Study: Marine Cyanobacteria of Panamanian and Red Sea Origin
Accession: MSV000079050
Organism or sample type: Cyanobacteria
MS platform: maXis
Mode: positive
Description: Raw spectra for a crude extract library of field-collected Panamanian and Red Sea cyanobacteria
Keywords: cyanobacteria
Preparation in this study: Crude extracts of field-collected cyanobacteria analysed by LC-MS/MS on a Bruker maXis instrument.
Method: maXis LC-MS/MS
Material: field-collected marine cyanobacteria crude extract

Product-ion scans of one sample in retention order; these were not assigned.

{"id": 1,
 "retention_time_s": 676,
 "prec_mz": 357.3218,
 "peaks": [[95.0863, 77], [111.1174, 58], [137.1319, 126], [229.1051, 77], [313.3096, 76], [332.2950, 71], [349.1813, 83], [355.2530, 66], [355.3026, 665], [355.3787, 55], [357.3178, 999]]}

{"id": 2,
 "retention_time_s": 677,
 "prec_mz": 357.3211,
 "peaks": [[149.0506, 52], [172.0454, 49], [355.3021, 552], [357.3182, 999]]}

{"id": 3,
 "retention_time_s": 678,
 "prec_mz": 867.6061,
 "peaks": [[153.0546, 63], [171.0652, 75], [189.1305, 23], [279.2123, 29], [293.1841, 22], [305.2030, 31], [355.2974, 20], [362.2282, 38], [365.1920, 54], [366.1951, 19], [371.2318, 23], [391.3087, 30], [413.2606, 138], [414.2715, 29], [417.2961, 25], [473.3452, 38], [474.3551, 143], [475.3552, 102], [476.3612, 24], [477.3181, 999], [478.3210, 316], [478.3887, 31], [479.3293, 112], [479.3976, 23], [479.4391, 23], [480.3559, 19], [493.4399, 24], [496.3320, 21], [514.3690, 19], [560.3768, 25], [662.4207, 22], [732.5511, 28], [733.5615, 22], [846.5250, 34], [864.6059, 23], [865.6213, 112]]}

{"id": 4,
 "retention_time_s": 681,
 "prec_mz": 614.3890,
 "peaks": [[105.0324, 141], [145.0162, 70], [149.0246, 239], [236.0262, 60], [247.0251, 90], [249.0422, 127], [255.0257, 62], [257.0125, 74], [263.0573, 216], [265.0500, 61], [291.0868, 126], [301.0013, 205], [302.9925, 71], [319.0113, 214], [321.0070, 91], [326.9793, 133], [337.0238, 87], [337.0779, 76], [341.2409, 61], [344.9880, 319], [346.9863, 105], [349.0060, 75], [372.1872, 96], [372.6851, 70], [373.1914, 160], [419.2440, 76], [429.2476, 98], [429.7372, 81], [457.1127, 178], [458.1145, 79], [459.1138, 81], [558.3172, 103], [569.2438, 179], [572.2351, 109], [612.8840, 81], [614.3813, 999]]}

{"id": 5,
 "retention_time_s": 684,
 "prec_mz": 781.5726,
 "peaks": [[121.0976, 19], [135.1142, 21], [149.0225, 40], [171.0050, 18], [189.0122, 52], [225.1387, 19], [261.1402, 18], [263.2260, 18], [279.1540, 28], [291.2699, 24], [299.2148, 23], [301.1405, 188], [302.1482, 42], [303.1758, 19], [311.3013, 25], [345.3628, 20], [369.9317, 26], [387.6622, 23], [389.2843, 61], [391.2850, 699], [392.2862, 178], [393.2012, 17], [393.3151, 404], [394.3177, 144], [395.3316, 74], [396.3165, 19], [396.3447, 34], [397.3255, 18], [413.2643, 999], [414.2705, 251], [415.2702, 54], [763.6086, 23], [777.5729, 36], [778.5709, 42], [778.7358, 17], [779.5338, 29]]}

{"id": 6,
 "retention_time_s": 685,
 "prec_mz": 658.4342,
 "peaks": [[107.0891, 65], [122.1016, 80], [153.0961, 74], [201.1271, 126], [219.1346, 124], [228.1413, 193], [229.1343, 85], [238.1207, 71], [239.2453, 73], [246.1489, 113], [247.1484, 74], [256.1335, 85], [267.1853, 96], [269.1453, 68], [274.1456, 173], [275.1382, 109], [279.1759, 75], [280.0844, 56], [292.1493, 163], [310.1659, 58], [343.3198, 148], [374.1556, 227], [378.2018, 80], [425.2524, 68], [426.3169, 73], [445.2619, 75], [486.2870, 126], [487.2935, 113], [492.3294, 63], [538.3918, 60], [598.3997, 149], [599.4145, 69], [641.5398, 56], [655.4791, 63], [656.3894, 56], [658.4301, 999]]}

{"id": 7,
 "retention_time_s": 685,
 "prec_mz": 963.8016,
 "peaks": [[145.1012, 118], [147.1172, 148], [159.1135, 97], [175.1446, 105], [184.8893, 84], [201.1626, 221], [266.1374, 92], [298.0878, 85], [391.2870, 94], [395.3649, 954], [396.3695, 176], [413.2664, 190], [413.3784, 156], [414.2673, 99], [471.3730, 114], [489.3750, 88], [510.8423, 88], [568.4267, 217], [571.4761, 101], [572.3908, 999], [572.4963, 138], [573.3957, 464], [573.5116, 170], [574.3846, 149], [575.4057, 138], [575.4683, 91], [575.5235, 99], [577.3616, 89], [577.4335, 95], [597.2842, 104], [599.2900, 196], [600.2840, 92], [943.7642, 92], [961.5543, 150], [961.6468, 85], [963.7977, 464]]}

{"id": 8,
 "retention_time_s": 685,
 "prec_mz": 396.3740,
 "peaks": [[95.0830, 95], [105.0719, 98], [117.0735, 74], [123.1174, 75], [133.1006, 216], [137.1297, 95], [145.1022, 539], [146.1025, 200], [147.1163, 176], [149.0248, 361], [149.0473, 71], [150.0264, 492], [151.0287, 402], [151.1558, 103], [152.0314, 106], [159.1170, 439], [161.1321, 111], [167.0307, 113], [168.0428, 139], [169.0410, 86], [173.1329, 211], [193.2486, 74], [199.1472, 143], [201.1654, 129], [204.1443, 71], [213.1640, 146], [219.2143, 102], [241.1948, 132], [255.2113, 112], [273.2648, 92], [287.2732, 111], [361.3717, 73], [393.3163, 106], [394.2113, 82], [394.3151, 114], [396.3692, 999]]}

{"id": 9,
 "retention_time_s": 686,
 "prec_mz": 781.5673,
 "peaks": [[171.0027, 17], [189.0141, 14], [279.1575, 20], [280.1621, 11], [301.1408, 84], [302.1433, 12], [391.2820, 845], [392.2855, 239], [393.2884, 37], [413.2667, 999], [414.2697, 224], [415.2718, 39]]}

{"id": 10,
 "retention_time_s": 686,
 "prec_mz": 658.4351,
 "peaks": [[145.0659, 28], [148.1148, 23], [149.0165, 23], [172.1106, 23], [200.1455, 27], [201.1252, 27], [219.1385, 42], [228.1386, 127], [230.1560, 39], [246.1502, 161], [247.1344, 27], [248.1609, 33], [255.1813, 25], [256.1338, 49], [274.1427, 139], [292.1546, 131], [293.1644, 55], [310.1637, 46], [313.3062, 23], [314.1328, 41], [315.0592, 28], [315.1346, 24], [343.1944, 33], [352.1721, 23], [374.1548, 57], [426.2606, 83], [486.2817, 78], [487.2874, 53], [538.3851, 28], [539.3932, 30], [546.3096, 70], [547.3133, 24], [598.4078, 126], [599.4122, 71], [655.4639, 51], [658.4304, 999]]}

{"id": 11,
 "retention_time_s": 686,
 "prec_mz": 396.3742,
 "peaks": [[85.9712, 201], [105.0701, 261], [109.1000, 339], [119.0503, 184], [119.0831, 191], [121.1023, 205], [131.0858, 413], [133.1019, 780], [135.1189, 226], [145.1000, 847], [146.1069, 310], [147.1156, 508], [148.1179, 194], [149.0232, 519], [149.1338, 339], [150.0262, 568], [151.0308, 300], [159.1152, 882], [163.1483, 307], [173.1310, 201], [199.1483, 399], [213.1615, 212], [241.1952, 318], [247.2490, 265], [253.2058, 208], [255.2041, 275], [256.2110, 318], [289.2929, 187], [301.2873, 219], [321.3143, 272], [329.3153, 219], [338.3412, 999], [339.7985, 201], [379.3565, 187], [393.3167, 741], [394.3216, 335]]}

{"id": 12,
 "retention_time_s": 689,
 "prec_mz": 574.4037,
 "peaks": [[133.0990, 10], [147.1140, 21], [174.1279, 23], [175.1138, 19], [202.1227, 105], [203.1288, 27], [204.1269, 14], [220.1345, 33], [230.1187, 23], [248.1288, 83], [266.1382, 38], [267.1432, 10], [288.1227, 48], [289.1211, 15], [292.1516, 12], [317.1719, 32], [348.1432, 32], [349.1438, 17], [400.2449, 74], [401.2487, 16], [460.2650, 51], [461.2685, 26], [512.3729, 43], [513.3747, 27], [571.4323, 22], [572.3931, 999], [574.4009, 83]]}

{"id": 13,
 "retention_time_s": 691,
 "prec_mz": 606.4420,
 "peaks": [[121.1009, 65], [123.1163, 141], [127.1098, 86], [133.0988, 117], [149.0984, 81], [189.1294, 107], [190.1283, 110], [199.1078, 82], [217.1214, 205], [218.1233, 85], [234.1491, 106], [235.1352, 99], [236.1363, 64], [258.1515, 120], [259.1557, 76], [276.0513, 99], [276.1603, 140], [277.1627, 79], [293.1971, 100], [323.1744, 68], [327.2233, 65], [337.2000, 65], [347.2642, 75], [382.1867, 66], [429.3380, 69], [434.2961, 123], [435.3065, 88], [494.3080, 85], [586.5140, 83], [587.4344, 100], [593.4905, 61], [603.4091, 160], [603.5660, 69], [604.4200, 178], [604.5396, 119], [606.4349, 999]]}

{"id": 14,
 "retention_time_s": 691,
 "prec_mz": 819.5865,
 "peaks": [[413.2648, 10], [427.2837, 8], [479.4246, 6], [481.4360, 7], [483.4608, 7], [486.3580, 15], [487.3554, 5], [567.2969, 14], [568.2967, 9], [775.5514, 11], [776.5482, 9], [791.5817, 8], [817.5808, 6], [819.5790, 999]]}

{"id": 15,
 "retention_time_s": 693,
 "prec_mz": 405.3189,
 "peaks": [[109.0987, 82], [125.1310, 121], [127.1457, 262], [147.1171, 105], [149.0230, 413], [149.1330, 94], [150.0212, 191], [163.1471, 163], [173.1323, 121], [222.1720, 124], [261.1347, 235], [276.1638, 121], [279.1745, 90], [292.1503, 119], [386.3139, 96], [389.3251, 193], [391.3728, 90], [402.2912, 80], [402.3665, 96], [403.3028, 792], [405.3173, 999]]}

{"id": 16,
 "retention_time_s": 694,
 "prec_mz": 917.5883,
 "peaks": [[465.2305, 31], [477.2645, 23], [479.2337, 24], [480.2528, 57], [503.2409, 175], [504.2440, 59], [505.2556, 27], [520.2441, 35], [521.2529, 109], [522.2548, 34], [547.2312, 44], [548.2386, 41], [552.2729, 234], [553.2753, 79], [565.2438, 306], [566.2499, 99], [567.2494, 26], [579.2607, 631], [580.2654, 297], [581.2667, 112], [589.2428, 24], [606.2469, 144], [607.2551, 357], [608.2556, 198], [639.2813, 444], [640.2842, 224], [641.2874, 63], [799.5480, 86], [800.5619, 52], [843.5369, 38], [858.5651, 59], [859.5706, 40], [885.5499, 141], [886.5521, 123], [887.5596, 38], [917.5777, 999]]}

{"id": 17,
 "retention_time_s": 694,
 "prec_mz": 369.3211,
 "peaks": [[93.0695, 65], [109.1003, 54], [125.1352, 102], [367.2615, 50], [367.3020, 320], [369.3173, 999]]}

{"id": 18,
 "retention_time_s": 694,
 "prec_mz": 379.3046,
 "peaks": [[95.0853, 88], [105.0649, 80], [135.1161, 55], [138.0464, 91], [149.1311, 91], [161.1500, 85], [177.1628, 82], [330.3243, 59], [361.3436, 70], [377.1784, 146], [377.2863, 174], [379.3011, 999]]}

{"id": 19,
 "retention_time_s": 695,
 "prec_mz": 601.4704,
 "peaks": [[127.1096, 75], [129.1098, 59], [133.1032, 59], [146.1154, 52], [149.0953, 50], [157.1043, 125], [185.1227, 61], [201.0671, 69], [209.1295, 52], [214.1497, 70], [217.1098, 61], [224.1205, 68], [233.1355, 65], [239.1736, 52], [258.1412, 52], [262.2281, 67], [279.0761, 73], [283.2014, 54], [303.1965, 62], [321.1103, 60], [322.1747, 55], [365.2205, 55], [503.4417, 63], [506.3607, 69], [561.4145, 57], [564.5145, 53], [567.4292, 88], [583.4924, 75], [598.4249, 91], [598.5013, 155], [598.5756, 55], [598.6417, 63], [599.3680, 96], [599.4155, 281], [599.5266, 106], [601.4624, 999]]}

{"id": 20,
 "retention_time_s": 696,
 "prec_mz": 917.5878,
 "peaks": [[480.2533, 38], [481.2540, 26], [503.2445, 132], [504.2466, 59], [520.2457, 43], [521.2543, 125], [522.2627, 51], [535.2668, 31], [547.2321, 61], [548.2401, 27], [551.2608, 40], [552.2719, 201], [553.2747, 83], [565.2453, 467], [566.2482, 152], [579.2621, 882], [580.2647, 335], [581.2665, 83], [606.2485, 194], [607.2547, 424], [608.2584, 138], [609.2612, 40], [627.3168, 49], [639.2817, 635], [640.2867, 182], [641.2832, 72], [799.5494, 70], [800.5573, 70], [801.5660, 34], [843.5391, 36], [858.5681, 42], [859.5748, 29], [885.5544, 216], [886.5553, 141], [887.5573, 30], [917.5797, 999]]}

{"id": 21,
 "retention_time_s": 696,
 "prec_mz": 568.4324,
 "peaks": [[107.0850, 148], [119.0837, 175], [131.0839, 121], [133.1010, 286], [135.1168, 165], [145.1016, 256], [147.1160, 136], [155.0865, 122], [157.1020, 145], [159.1172, 189], [171.1175, 148], [173.1316, 185], [175.1485, 143], [183.1160, 204], [185.1321, 129], [194.1100, 209], [196.1241, 120], [197.1322, 200], [207.1139, 165], [209.1319, 163], [219.1185, 125], [221.1334, 148], [222.1378, 125], [223.1471, 233], [247.1473, 141], [249.1647, 136], [263.1784, 136], [273.1637, 162], [283.2030, 150], [459.3274, 213], [474.3468, 139], [476.3666, 492], [477.3676, 210], [551.3937, 181], [566.4114, 837], [568.4261, 999]]}

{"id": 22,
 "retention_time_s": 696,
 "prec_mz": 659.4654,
 "peaks": [[134.1014, 62], [143.0805, 123], [165.1639, 80], [199.1501, 64], [203.1454, 103], [215.1348, 79], [223.1462, 199], [254.1882, 80], [269.1524, 181], [272.1988, 95], [274.1424, 240], [290.1458, 92], [292.1611, 84], [310.1579, 65], [333.1416, 69], [334.1339, 125], [335.1510, 73], [335.2672, 141], [353.2040, 257], [361.2435, 64], [373.1751, 66], [373.3099, 77], [381.1306, 148], [419.3275, 65], [431.3169, 112], [444.3386, 89], [465.3276, 68], [529.3957, 68], [599.4498, 83], [640.4764, 81], [640.9213, 80], [643.6178, 103], [656.5469, 68], [657.4379, 96], [657.5145, 93], [659.4632, 999]]}

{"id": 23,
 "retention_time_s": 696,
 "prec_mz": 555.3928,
 "peaks": [[133.1008, 357], [141.0655, 517], [146.1189, 446], [151.1465, 375], [152.0473, 526], [177.0743, 348], [179.0320, 589], [226.1469, 553], [237.1130, 402], [282.2115, 580], [303.1908, 410], [311.2565, 402], [399.3213, 357], [413.2701, 615], [439.2211, 580], [509.4619, 357], [512.4020, 732], [513.4007, 571], [517.4439, 339], [535.4416, 419], [536.4573, 678], [538.3918, 642], [538.4715, 366], [539.4995, 375], [552.3723, 526], [552.4422, 696], [553.2716, 847], [553.3358, 999], [553.3936, 571], [553.4428, 937], [553.5126, 375]]}

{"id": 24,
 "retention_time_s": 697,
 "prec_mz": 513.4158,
 "peaks": [[109.1015, 64], [122.1008, 41], [137.1330, 49], [146.1167, 53], [159.1418, 53], [171.1181, 41], [237.2205, 37], [413.2693, 79], [415.2924, 39], [435.3783, 49], [473.3830, 58], [497.3745, 46], [498.3958, 56], [499.3813, 36], [510.4679, 30], [510.5021, 35], [511.3641, 174], [511.4878, 52], [513.4130, 999]]}

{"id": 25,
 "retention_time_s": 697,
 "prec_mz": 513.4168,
 "peaks": [[117.0758, 42], [131.0878, 30], [135.1177, 36], [146.1172, 30], [161.1329, 39], [177.1652, 29], [212.0809, 32], [257.1486, 29], [263.1472, 53], [269.2767, 44], [287.2724, 44], [415.3105, 49], [443.8725, 44], [465.4105, 30], [466.3927, 31], [469.4379, 28], [473.3721, 46], [496.3676, 31], [496.4053, 33], [497.3929, 64], [510.3979, 30], [510.5092, 76], [511.3639, 200], [511.4940, 45], [513.4128, 999]]}

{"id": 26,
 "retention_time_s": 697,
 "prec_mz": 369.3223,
 "peaks": [[109.0984, 126], [123.1179, 68], [191.1768, 53], [199.9648, 62], [266.1237, 70], [367.2258, 90], [367.3036, 261], [369.3172, 999]]}

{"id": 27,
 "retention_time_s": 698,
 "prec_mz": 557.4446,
 "peaks": [[95.0893, 60], [109.1058, 43], [146.1170, 61], [147.1147, 89], [159.1469, 74], [169.0516, 44], [173.1326, 86], [181.0463, 62], [221.0407, 53], [235.2011, 51], [237.1172, 102], [303.2636, 54], [367.2503, 53], [441.3495, 66], [513.4033, 42], [514.4077, 97], [523.4390, 40], [538.4114, 77], [539.4122, 83], [554.2601, 65], [554.3521, 71], [554.4047, 52], [554.4232, 60], [554.5505, 61], [555.3862, 319], [555.4578, 232], [557.4410, 999]]}

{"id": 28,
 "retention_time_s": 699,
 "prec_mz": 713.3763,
 "peaks": [[120.0620, 52], [133.0820, 55], [159.1166, 55], [182.9958, 54], [215.1842, 58], [227.1371, 39], [268.1874, 53], [337.2190, 54], [357.3087, 37], [360.2950, 56], [369.1873, 43], [369.3317, 77], [379.2997, 45], [381.3159, 86], [389.2500, 55], [434.2578, 47], [507.2787, 38], [518.2608, 36], [535.2676, 328], [536.2709, 73], [536.4222, 37], [543.3743, 36], [614.5266, 36], [670.5146, 41], [685.3803, 46], [699.5576, 92], [709.5593, 45], [710.5945, 62], [710.6676, 64], [711.5815, 74], [713.3696, 999]]}

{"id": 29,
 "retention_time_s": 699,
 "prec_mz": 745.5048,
 "peaks": [[136.0908, 76], [197.0801, 60], [240.1104, 76], [249.1670, 75], [251.1121, 84], [260.1331, 78], [277.1570, 107], [357.3209, 64], [369.3259, 86], [379.2297, 94], [379.2952, 67], [381.3103, 59], [389.2764, 91], [391.2965, 62], [399.2086, 76], [405.3129, 76], [406.3232, 95], [407.2775, 60], [407.3381, 84], [409.3168, 74], [421.2410, 60], [431.2504, 78], [491.3458, 58], [492.3469, 60], [541.2992, 59], [573.3390, 94], [578.5281, 62], [663.4943, 142], [665.4857, 88], [685.4795, 278], [686.4715, 88], [728.5381, 86], [741.3981, 141], [743.4291, 99], [743.5602, 76], [745.4977, 999]]}

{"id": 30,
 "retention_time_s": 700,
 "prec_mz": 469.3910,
 "peaks": [[109.1004, 25], [149.1333, 24], [191.1900, 34], [210.1552, 30], [327.1930, 29], [355.3105, 27], [361.2886, 24], [369.3130, 40], [427.2962, 51], [428.3113, 34], [429.3116, 147], [447.6847, 29], [449.3315, 33], [451.3937, 33], [453.3667, 20], [466.3244, 34], [467.3342, 82], [467.3960, 42], [467.4287, 45], [469.3876, 999]]}

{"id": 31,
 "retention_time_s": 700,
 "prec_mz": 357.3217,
 "peaks": [[119.0920, 63], [313.1789, 96], [355.3010, 421], [355.3709, 43], [357.3187, 999]]}

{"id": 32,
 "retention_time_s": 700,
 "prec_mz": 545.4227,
 "peaks": [[112.0523, 49], [149.1296, 32], [159.1151, 68], [163.1558, 50], [172.1003, 50], [175.1516, 38], [205.0743, 42], [205.1116, 35], [225.1669, 72], [229.1890, 32], [255.2149, 35], [277.8699, 32], [293.1343, 56], [419.2859, 37], [481.4001, 38], [502.3956, 59], [503.4328, 32], [505.4506, 41], [507.3584, 72], [509.2920, 40], [525.4089, 50], [526.3822, 33], [529.4323, 67], [541.4232, 35], [542.3849, 52], [542.5666, 44], [543.3944, 87], [543.4107, 173], [543.4304, 84], [543.4490, 122], [545.4161, 999]]}

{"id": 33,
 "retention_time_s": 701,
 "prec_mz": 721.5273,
 "peaks": [[97.1012, 76], [170.0920, 61], [213.1180, 56], [213.1655, 52], [242.1611, 67], [248.0770, 69], [307.1571, 45], [311.2918, 47], [332.1798, 65], [337.1862, 66], [382.3195, 46], [383.3349, 47], [413.0984, 47], [427.3729, 62], [441.2764, 45], [450.2131, 63], [469.3836, 42], [551.3716, 68], [606.3353, 48], [661.5123, 68], [663.4856, 108], [685.4290, 54], [700.4890, 46], [704.4689, 46], [705.4549, 45], [707.4394, 43], [707.6021, 43], [707.6550, 55], [708.6649, 63], [717.5136, 81], [718.4783, 87], [718.5685, 49], [719.4832, 101], [719.4998, 182], [719.5645, 179], [721.5231, 999]]}

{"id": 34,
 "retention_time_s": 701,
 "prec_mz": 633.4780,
 "peaks": [[51.0457, 53], [122.8808, 68], [146.1199, 80], [161.0946, 55], [189.1621, 53], [203.1782, 73], [223.1431, 118], [229.0430, 53], [261.0862, 79], [275.1743, 38], [307.1510, 46], [307.1868, 55], [311.1580, 40], [321.1413, 36], [397.2748, 48], [414.4027, 59], [423.2923, 40], [460.3814, 52], [520.2885, 59], [577.4528, 145], [612.4471, 36], [614.5193, 43], [616.5327, 47], [619.4572, 51], [630.4804, 47], [631.4253, 138], [631.5807, 68], [633.4689, 999]]}

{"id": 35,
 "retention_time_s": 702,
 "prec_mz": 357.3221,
 "peaks": [[123.1168, 118], [338.3448, 62], [355.3002, 261], [357.3208, 999]]}

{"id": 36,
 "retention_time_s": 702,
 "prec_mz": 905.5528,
 "peaks": [[272.2150, 89], [283.2580, 89], [368.3310, 108], [425.3593, 211], [427.4017, 89], [441.3053, 93], [487.3525, 100], [489.3881, 141], [492.4323, 114], [515.4465, 103], [549.2133, 218], [550.2143, 121], [565.2462, 100], [566.2191, 100], [567.2201, 116], [607.2491, 240], [609.2337, 546], [609.3060, 93], [609.3480, 103], [610.2418, 213], [611.2344, 91], [625.2685, 126], [626.2359, 169], [627.2454, 664], [628.2454, 240], [628.2927, 173], [629.2557, 141], [887.5309, 115], [887.6036, 90], [901.5741, 112], [902.3427, 96], [902.5490, 127], [902.6570, 90], [903.5591, 166], [903.6478, 127], [905.5582, 999]]}

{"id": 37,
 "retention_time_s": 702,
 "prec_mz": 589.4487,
 "peaks": [[147.1156, 57], [163.0568, 122], [167.1055, 57], [169.1043, 64], [189.1613, 74], [191.1449, 85], [193.0491, 167], [201.1631, 84], [285.1305, 55], [295.7232, 81], [337.2826, 70], [545.4672, 65], [549.4205, 101], [567.4042, 54], [569.3862, 94], [571.4847, 54], [572.4819, 81], [586.3118, 67], [586.4327, 82], [586.5206, 79], [587.3101, 79], [587.4170, 251], [587.4647, 182], [589.4414, 999]]}

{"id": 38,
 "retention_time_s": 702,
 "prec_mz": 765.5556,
 "peaks": [[135.1179, 119], [187.0739, 47], [217.0927, 62], [260.1018, 46], [265.1093, 120], [305.2309, 67], [309.1825, 55], [323.1060, 53], [357.3227, 99], [377.2791, 71], [381.3230, 92], [391.2026, 88], [394.3224, 88], [395.3446, 69], [401.2896, 127], [409.3464, 82], [441.2970, 51], [500.3977, 87], [501.3854, 88], [503.3530, 45], [761.5027, 75], [761.5626, 51], [762.4957, 62], [762.5358, 114], [763.4691, 131], [763.4809, 118], [763.5934, 178], [763.6869, 80], [765.5487, 999]]}

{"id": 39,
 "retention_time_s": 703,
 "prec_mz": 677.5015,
 "peaks": [[66.8816, 38], [146.1140, 63], [147.1167, 36], [183.1047, 40], [188.1294, 38], [189.1600, 71], [193.0872, 88], [205.0840, 47], [215.0740, 53], [221.0796, 66], [221.1649, 44], [233.0814, 84], [237.0724, 59], [239.0920, 112], [240.0947, 59], [244.0681, 53], [263.1532, 38], [279.0840, 141], [281.0996, 33], [287.1452, 58], [289.1332, 38], [297.0995, 55], [331.1293, 39], [375.1123, 34], [495.2550, 37], [505.2822, 57], [551.3535, 48], [561.3345, 42], [567.3188, 35], [617.4075, 65], [661.5149, 45], [674.4634, 94], [675.3988, 45], [675.4595, 157], [675.5708, 81], [677.4954, 999]]}

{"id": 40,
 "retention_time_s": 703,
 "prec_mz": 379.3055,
 "peaks": [[107.0815, 55], [109.0999, 118], [122.1081, 114], [135.1166, 59], [149.1251, 105], [152.0765, 80], [284.2428, 73], [377.1804, 127], [377.2858, 298], [379.3009, 999]]}
